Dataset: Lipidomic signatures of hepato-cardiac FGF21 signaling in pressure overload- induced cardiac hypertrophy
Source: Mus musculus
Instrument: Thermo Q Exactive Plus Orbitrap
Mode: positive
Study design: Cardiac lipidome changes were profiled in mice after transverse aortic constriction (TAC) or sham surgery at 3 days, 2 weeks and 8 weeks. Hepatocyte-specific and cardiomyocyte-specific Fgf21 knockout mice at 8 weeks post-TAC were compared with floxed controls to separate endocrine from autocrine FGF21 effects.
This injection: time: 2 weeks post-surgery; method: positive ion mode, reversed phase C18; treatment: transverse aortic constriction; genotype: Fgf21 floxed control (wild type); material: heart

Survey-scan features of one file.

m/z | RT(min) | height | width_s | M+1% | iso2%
792.5518 | 5.26 | 7.1e5 | 5 | - | -
885.5450 | 5.28 | 1.2e6 | 6 | 51 | -
430.6520 | 5.28 | 4.1e5 | 9 | 75 | -
902.5519 | 5.28 | 4.1e5 | 6 | 56 | -
646.4788 | 5.28 | 3.9e5 | 9 | - | -
330.9276 | 5.28 | 3.1e5 | 7 | - | -
850.5913 | 5.28 | 2.8e5 | 8 | - | -
714.5425 | 5.28 | 2.7e5 | 5 | - | -
819.5721 | 5.28 | 2.7e5 | 11 | - | -
434.7604 | 5.28 | 1.2e5 | 10 | - | -
208.0151 | 5.28 | 8.9e4 | 6 | - | -
207.7655 | 5.29 | 1.3e6 | 5 | - | -
167.1538 | 5.29 | 1.0e6 | 5 | - | -
207.7628 | 5.29 | 5.5e5 | 5 | - | -
830.8352 | 5.29 | 5.5e5 | 5 | - | -
788.5557 | 5.29 | 4.8e5 | 8 | 50 | -
830.3001 | 5.29 | 4.7e5 | 5 | - | -
829.7797 | 5.29 | 3.9e5 | 8 | - | -
1273.8062 | 5.29 | 3.2e5 | 11 | 145 | -
764.5569 | 5.29 | 3.1e5 | 17 | 51 | -
1256.8385 | 5.29 | 2.0e5 | 8 | 101 | -
207.5143 | 5.29 | 1.7e5 | 8 | - | -
622.4797 | 5.29 | 1.3e5 | 7 | - | -
226.1196 | 5.29 | 1.1e5 | 6 | - | -
170.1173 | 5.29 | 7.8e4 | 83 | - | -
495.8880 | 5.31 | 1.1e6 | 6 | 51 | -
820.5850 | 5.31 | 4.1e5 | 17 | 59 | -
331.2619 | 5.31 | 3.7e5 | 6 | - | -
1267.8306 | 5.31 | 2.4e5 | 13 | - | -
859.0222 | 5.31 | 2.3e5 | 10 | - | -
355.2830 | 5.31 | 7.7e4 | 92 | - | -
808.5853 | 5.33 | 1.2e6 | 8 | 60 | -
835.5272 | 5.33 | 1.1e6 | 6 | 53 | -
837.6132 | 5.33 | 7.8e5 | 7 | 46 | -
553.8935 | 5.33 | 6.5e5 | 5 | 28 | -
742.5365 | 5.34 | 8.3e5 | 10 | 57 | -
419.3123 | 5.34 | 5.8e5 | 8 | 73 | -
727.5725 | 5.34 | 2.8e5 | 9 | - | -
171.1851 | 5.36 | 7.8e5 | 4 | - | -
869.5262 | 5.36 | 2.8e5 | 20 | - | -
425.4899 | 5.36 | 8.3e4 | 15 | - | -
172.1521 | 5.36 | 7.2e4 | 50 | - | -
1268.3346 | 5.37 | 2.4e5 | 13 | - | -
784.4865 | 5.37 | 2.4e5 | 7 | - | -
594.4852 | 5.37 | 9.8e4 | 7 | - | -
874.6060 | 5.38 | 3.0e5 | 23 | - | -
549.4866 | 5.38 | 1.8e5 | 8 | - | -
815.5795 | 5.38 | 1.4e5 | 4 | - | -
180.1378 | 5.38 | 1.2e5 | 22 | - | -
542.5645 | 5.38 | 1.2e5 | 12 | - | -
844.5777 | 5.38 | 1.1e5 | 3 | - | -
1493.0367 | 5.38 | 9.1e4 | 4 | - | -
762.5418 | 5.40 | 1.5e6 | 8 | 46 | -
868.5213 | 5.40 | 4.3e5 | 20 | - | -
782.5104 | 5.40 | 2.0e5 | 7 | - | -
161.1069 | 5.40 | 1.2e5 | 53 | - | -
416.2480 | 5.40 | 8.2e4 | 11 | - | -
168.1015 | 5.40 | 7.6e4 | 11 | - | -
888.5990 | 5.41 | 3.0e5 | 13 | - | -
853.0462 | 5.41 | 1.5e5 | 7 | - | -
381.3504 | 5.41 | 1.0e5 | 6 | - | -
1461.0672 | 5.41 | 9.0e4 | 6 | - | -
208.1326 | 5.41 | 7.4e4 | 6 | - | -
752.5187 | 5.43 | 5.8e5 | 8 | 49 | -
440.3578 | 5.43 | 1.5e5 | 233 | - | -
964.6787 | 5.43 | 9.3e4 | 8 | - | -
183.0777 | 5.43 | 7.4e4 | 49 | - | -
1303.7890 | 5.43 | 7.2e4 | 6 | - | -
195.1222 | 5.44 | 1.5e5 | 6 | - | -
389.3960 | 5.44 | 1.2e5 | 55 | - | -
920.5377 | 5.44 | 1.1e5 | 10 | 51 | -
176.1277 | 5.44 | 8.6e4 | 20 | - | -
167.1539 | 5.46 | 1.1e6 | 35 | - | -
838.5341 | 5.46 | 7.5e5 | 7 | 52 | 18
345.6031 | 5.46 | 3.2e5 | 7 | 65 | -
788.5899 | 5.46 | 3.1e5 | 8 | 47 | -
826.5369 | 5.46 | 2.2e5 | 8 | 52 | -
344.2269 | 5.46 | 1.6e5 | 53 | - | -
889.6030 | 5.46 | 1.5e5 | 11 | - | -
862.6030 | 5.46 | 1.5e5 | 8 | 47 | -
937.5261 | 5.46 | 1.5e5 | 7 | 37 | -
196.1327 | 5.46 | 7.9e4 | 20 | - | -
446.3103 | 5.46 | 7.4e4 | 11 | - | -
408.3675 | 5.46 | 6.9e4 | 12 | - | -
171.1851 | 5.47 | 9.8e5 | 14 | - | -
1034.7959 | 5.47 | 7.5e5 | 6 | 68 | 25
714.5425 | 5.47 | 2.8e5 | 18 | 43 | -
963.6795 | 5.47 | 1.4e5 | 11 | - | -
334.2213 | 5.47 | 8.1e4 | 13 | - | -
452.3935 | 5.47 | 8.1e4 | 49 | - | -
418.2788 | 5.47 | 7.6e4 | 17 | - | -
378.2476 | 5.47 | 7.5e4 | 17 | - | -
376.2683 | 5.47 | 7.2e4 | 14 | - | -
878.5734 | 5.48 | 1.6e6 | 6 | 48 | -
169.1695 | 5.48 | 8.4e5 | 14 | - | -
861.5461 | 5.48 | 7.6e5 | 7 | 51 | 12
711.5409 | 5.48 | 4.8e5 | 8 | 41 | -
883.5297 | 5.48 | 2.7e5 | 7 | 50 | -
283.1742 | 5.48 | 1.4e5 | 17 | - | -
920.6186 | 5.48 | 9.0e4 | 4 | - | -
791.5409 | 5.48 | 9.0e4 | 7 | - | -
948.6511 | 5.48 | 8.0e4 | 8 | - | -
376.2320 | 5.48 | 7.9e4 | 33 | - | -
820.5280 | 5.51 | 3.9e5 | 6 | 46 | -
637.5183 | 5.51 | 1.1e5 | 6 | - | -
474.2839 | 5.51 | 9.7e4 | 15 | - | -
346.2214 | 5.51 | 9.1e4 | 18 | - | -
374.2528 | 5.51 | 8.8e4 | 14 | - | -
914.5748 | 5.51 | 8.1e4 | 5 | - | -
348.2371 | 5.51 | 7.8e4 | 13 | - | -
320.2058 | 5.51 | 7.2e4 | 32 | - | -
406.2789 | 5.51 | 7.0e4 | 20 | - | -
721.5853 | 5.53 | 8.8e5 | 9 | 45 | 10
186.0577 | 5.53 | 5.6e5 | 24 | - | -
881.6013 | 5.53 | 2.3e5 | 4 | - | -
712.4905 | 5.53 | 2.2e5 | 7 | 43 | -
814.5352 | 5.54 | 1.2e6 | 6 | 52 | -
909.6311 | 5.54 | 4.8e5 | 8 | 55 | 19
867.5843 | 5.54 | 3.8e5 | 8 | 60 | 18
923.6469 | 5.54 | 3.3e5 | 9 | 56 | 22
810.5259 | 5.54 | 2.3e5 | 18 | 56 | -
716.5220 | 5.54 | 2.0e5 | 13 | 47 | -
778.5543 | 5.54 | 1.3e5 | 4 | 46 | -
332.2058 | 5.54 | 9.1e4 | 19 | - | -
173.2008 | 5.54 | 8.5e4 | 55 | - | -
432.2945 | 5.54 | 8.1e4 | 16 | - | -
839.5528 | 5.56 | 1.0e6 | 11 | 42 | -
850.6053 | 5.56 | 7.6e5 | 8 | 49 | 17
848.5775 | 5.56 | 4.7e5 | 10 | 54 | 24
835.6019 | 5.56 | 4.2e5 | 10 | - | -
764.5409 | 5.56 | 1.9e5 | 5 | 60 | -
836.5880 | 5.56 | 1.7e5 | 6 | 35 | -
844.5058 | 5.56 | 1.5e5 | 7 | 45 | -
424.7927 | 5.56 | 8.6e4 | 11 | - | -
778.5367 | 5.58 | 1.0e6 | 7 | - | -
623.5027 | 5.58 | 7.2e5 | 12 | 46 | -
816.5534 | 5.58 | 6.3e5 | 10 | 54 | -
840.5876 | 5.58 | 5.8e5 | 13 | 66 | 17
822.5263 | 5.58 | 3.6e5 | 27 | 55 | -
1249.7373 | 5.58 | 3.5e5 | 6 | 72 | 21
599.5028 | 5.58 | 2.3e5 | 8 | 50 | -
385.3456 | 5.58 | 1.4e5 | 6 | - | -
1227.7557 | 5.59 | 3.7e5 | 7 | 66 | 26
358.2579 | 5.59 | 7.3e4 | 17 | - | -
906.5991 | 5.61 | 5.7e5 | 8 | 50 | 19
776.5590 | 5.61 | 3.5e5 | 15 | 48 | -
815.6084 | 5.61 | 3.5e5 | 19 | 19 | -
880.5627 | 5.61 | 3.1e5 | 8 | 46 | -
845.4383 | 5.61 | 1.2e5 | 10 | 63 | -
1486.0801 | 5.61 | 1.1e5 | 9 | - | -
805.5833 | 5.61 | 1.0e5 | 6 | - | -
836.6064 | 5.61 | 8.6e4 | 9 | - | -
810.5016 | 5.63 | 1.4e6 | 12 | 56 | 12
875.6256 | 5.63 | 1.0e6 | 7 | 55 | 19
194.1172 | 5.63 | 5.1e5 | 54 | - | -
896.6149 | 5.63 | 2.3e5 | 7 | 57 | -
875.6039 | 5.63 | 1.9e5 | 5 | - | -
826.4747 | 5.63 | 1.6e5 | 7 | - | -
836.5410 | 5.63 | 1.3e5 | 19 | 57 | -
703.5749 | 5.63 | 1.3e5 | 15 | - | -
516.3309 | 5.63 | 8.4e4 | 26 | - | -
759.5631 | 5.65 | 1.8e6 | 14 | 17 | 4
647.5027 | 5.65 | 1.8e6 | 7 | 50 | -
692.5217 | 5.65 | 1.4e6 | 7 | 38 | 10
766.5382 | 5.65 | 5.2e5 | 6 | 55 | -
798.5642 | 5.65 | 2.4e5 | 12 | 50 | -
885.5457 | 5.65 | 2.2e5 | 7 | - | -
760.5126 | 5.65 | 1.5e5 | 7 | 36 | -
686.5112 | 5.65 | 1.2e5 | 6 | - | -
734.5491 | 5.65 | 1.2e5 | 7 | - | -
748.5469 | 5.65 | 1.0e5 | 7 | - | -
304.1745 | 5.65 | 7.3e4 | 26 | - | -
400.2530 | 5.65 | 7.0e4 | 22 | - | -
445.3666 | 5.65 | 7.0e4 | 16 | - | -
625.5184 | 5.67 | 6.2e5 | 7 | 41 | 17
889.6420 | 5.67 | 6.2e5 | 7 | 49 | -
902.5727 | 5.67 | 4.0e5 | 7 | 46 | -
199.3666 | 5.67 | 1.7e5 | 5 | - | -
760.5832 | 5.67 | 1.4e5 | 8 | - | -
242.2835 | 5.67 | 1.1e5 | 53 | - | -
866.6047 | 5.67 | 1.1e5 | 10 | 66 | -
201.7642 | 5.67 | 8.4e4 | 5 | - | -
199.3641 | 5.67 | 8.2e4 | 7 | - | -
199.4876 | 5.67 | 7.4e4 | 5 | - | -
199.4920 | 5.67 | 7.4e4 | 4 | - | -
844.4398 | 5.67 | 7.3e4 | 10 | - | -
239.1271 | 5.67 | 7.0e4 | 33 | - | -
856.5647 | 5.68 | 1.8e6 | 7 | 59 | 19
864.6208 | 5.68 | 9.9e5 | 15 | 55 | -
865.5684 | 5.68 | 9.3e5 | 7 | 43 | 15
647.4776 | 5.68 | 2.3e5 | 9 | - | -
415.2105 | 5.68 | 2.2e5 | 14 | - | -
796.5268 | 5.68 | 1.4e5 | 6 | 75 | -
796.5838 | 5.68 | 1.4e5 | 9 | 53 | -
740.5583 | 5.68 | 1.2e5 | 24 | - | -
814.5555 | 5.68 | 1.2e5 | 6 | - | -
875.6044 | 5.68 | 1.1e5 | 4 | - | -
222.1119 | 5.68 | 1.1e5 | 51 | - | -
694.4587 | 5.68 | 1.1e5 | 11 | 72 | -
807.3198 | 5.68 | 1.1e5 | 6 | - | -
